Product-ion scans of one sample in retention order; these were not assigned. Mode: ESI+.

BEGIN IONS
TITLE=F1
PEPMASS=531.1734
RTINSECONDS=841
71.0869 2
254.1820 2
395.1725 13
395.1938 25
463.1671 2
531.1794 100
END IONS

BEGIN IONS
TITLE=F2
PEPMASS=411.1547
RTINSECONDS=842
80.0505 1
80.9489 3
89.0609 3
217.0151 5
411.1517 100
END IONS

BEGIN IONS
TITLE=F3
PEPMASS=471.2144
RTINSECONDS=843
45.0394 2
59.0502 1
80.0470 3
80.0528 9
80.9477 3
81.0538 4
85.1030 3
413.1850 15
454.3396 10
471.2171 100
END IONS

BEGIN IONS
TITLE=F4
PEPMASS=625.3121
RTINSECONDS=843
195.0427 4
391.2330 7
625.3068 100
END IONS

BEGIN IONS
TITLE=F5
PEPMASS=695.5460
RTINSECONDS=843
695.4457 28
695.5101 2
695.5492 100
695.5949 12
END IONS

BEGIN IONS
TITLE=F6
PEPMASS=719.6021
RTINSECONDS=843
356.3054 3
384.3262 12
385.3278 26
401.3487 11
402.3548 20
665.5896 3
666.5977 100
684.6121 18
702.6187 48
719.6018 28
END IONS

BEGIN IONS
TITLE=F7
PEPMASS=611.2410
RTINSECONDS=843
221.0808 18
222.0849 9
266.9977 15
267.9992 17
281.0547 11
282.0534 9
355.0684 40
356.0708 50
400.9932 6
611.2453 100
END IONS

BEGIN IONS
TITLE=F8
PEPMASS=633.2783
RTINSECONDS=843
80.0504 7
497.1924 13
497.2057 4
575.2616 14
633.2811 100
END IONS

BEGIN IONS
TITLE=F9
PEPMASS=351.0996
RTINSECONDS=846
272.8812 14
351.1020 100
END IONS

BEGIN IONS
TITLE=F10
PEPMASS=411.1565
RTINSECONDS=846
80.9497 3
89.0640 4
217.0187 17
217.0938 4
411.1554 100
END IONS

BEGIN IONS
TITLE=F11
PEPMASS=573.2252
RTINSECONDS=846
556.4325 12
573.2272 100
END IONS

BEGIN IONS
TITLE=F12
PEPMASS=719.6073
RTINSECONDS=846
355.2996 3
356.2976 4
384.3286 11
385.3314 26
401.3550 12
402.3538 17
666.6006 100
684.6093 21
702.6179 42
719.6022 57
END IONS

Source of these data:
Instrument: TripleTOF 5600
Sample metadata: method: positive mode, TripleTOF 5600; run type: pooled QC
Study: Nitrogen deposition soil samples
MassIVE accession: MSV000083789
